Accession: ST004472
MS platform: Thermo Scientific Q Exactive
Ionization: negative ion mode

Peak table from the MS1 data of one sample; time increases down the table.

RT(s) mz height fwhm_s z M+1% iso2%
845 156.998 6.2e4 9 - - -
845 224.836 4.5e4 10 - - -
846 217.854 3.5e5 6 - - -
846 292.837 2.1e5 7 - - -
846 214.859 1.9e5 6 - - -
846 451.116 1.9e5 9 - - -
846 310.855 1.5e5 6 - - -
846 336.878 1.3e5 6 - - -
846 200.945 1.2e5 14 - - -
846 306.857 1.2e5 6 - - -
846 372.808 1.1e5 6 - - -
846 227.830 9.3e4 14 - - -
846 312.972 8.3e4 6 - - -
846 308.855 7.5e4 6 - - -
846 318.866 5.6e4 13 - - -
846 140.964 4.5e4 14 - - -
846 129.019 4.3e4 20 - - -
846 171.020 3.7e4 82 - - -
848 132.900 4.3e5 19 - - -
848 240.871 4.1e5 7 - - -
848 218.942 3.3e5 9 - - -
848 196.904 3.0e5 6 - - -
848 274.879 3.0e5 6 - - -
848 238.870 2.9e5 7 - - -
848 162.893 2.8e5 14 - - -
848 237.871 2.6e5 7 - - -
848 234.872 2.5e5 7 - - -
848 156.895 1.8e5 11 - - -
848 133.014 1.8e5 19 - - -
848 242.872 1.7e5 6 - - -
848 285.001 1.6e5 7 - - -
848 239.871 1.5e5 6 - - -
848 350.860 1.4e5 6 - - -
848 176.895 1.3e5 7 - - -
848 270.889 1.2e5 6 - - -
848 193.911 1.1e5 16 - - -
848 100.926 1.0e5 31 - - -
848 232.883 1.0e5 7 - - -
848 122.025 1.0e5 14 - - -
848 356.977 9.2e4 7 - - -
848 158.893 9.1e4 13 - - -
848 218.852 8.6e4 6 - - -
848 238.000 8.3e4 7 - - -
848 316.890 8.3e4 7 - - -
848 177.903 8.1e4 7 - - -
848 180.842 7.6e4 11 - - -
848 175.024 6.0e4 6 - - -
848 97.931 5.8e4 31 - - -
848 204.904 5.8e4 19 - - -
848 132.030 5.6e4 10 - - -
848 219.942 5.6e4 6 - - -
848 201.904 4.3e4 16 - - -
848 352.832 3.8e4 7 - - -
849 278.000 2.9e5 6 - - -
849 132.923 2.8e5 13 - - -
849 217.976 2.0e5 6 - - -
849 160.892 1.8e5 11 - - -
849 234.958 1.7e5 7 - - -
849 159.893 1.7e5 10 - - -
849 159.970 1.4e5 6 - - -
849 284.919 1.3e5 7 - - -
849 100.933 1.2e5 6 - - -
849 203.960 1.2e5 6 - - -
849 161.894 1.1e5 13 - - -
849 416.145 1.0e5 6 - - -
849 164.895 9.2e4 19 - - -
849 113.926 7.6e4 6 - - -
849 96.930 6.8e4 9 - - -
849 276.874 4.4e4 17 - - -
851 77.015 1.6e5 32 - - -
851 154.947 1.4e5 9 - - -
851 248.072 1.3e5 6 - - -
851 320.047 9.3e4 6 - - -
851 158.993 9.2e4 10 - - -
851 245.075 7.2e4 7 - - -
851 231.060 6.0e4 6 - - -
851 194.937 5.4e4 19 - - -
851 292.016 5.0e4 6 - - -
852 242.052 2.7e5 6 - - -
852 157.053 1.5e5 6 - - -
852 215.033 1.3e5 7 - - -
852 189.013 1.3e5 6 - - -
852 203.028 7.8e4 6 - - -
852 359.125 5.4e4 13 - - -
852 159.023 4.9e4 19 - - -
854 161.045 2.6e5 9 - - -
854 286.177 2.2e5 11 - - -
854 290.119 2.0e5 7 - - -
854 304.134 1.5e5 7 - - -
854 125.024 4.4e4 9 - - -
855 158.970 4.0e5 4 - - -
855 204.986 2.4e5 34 - - -
855 219.002 1.7e5 33 - - -
855 247.033 1.3e5 13 - - -
855 275.065 6.4e4 13 - - -
856 96.976 2.9e5 49 - - -
856 261.049 1.6e5 13 - - -
856 203.991 7.9e4 33 - - -
856 104.002 5.4e4 14 - - -
856 200.893 5.1e4 14 - - -
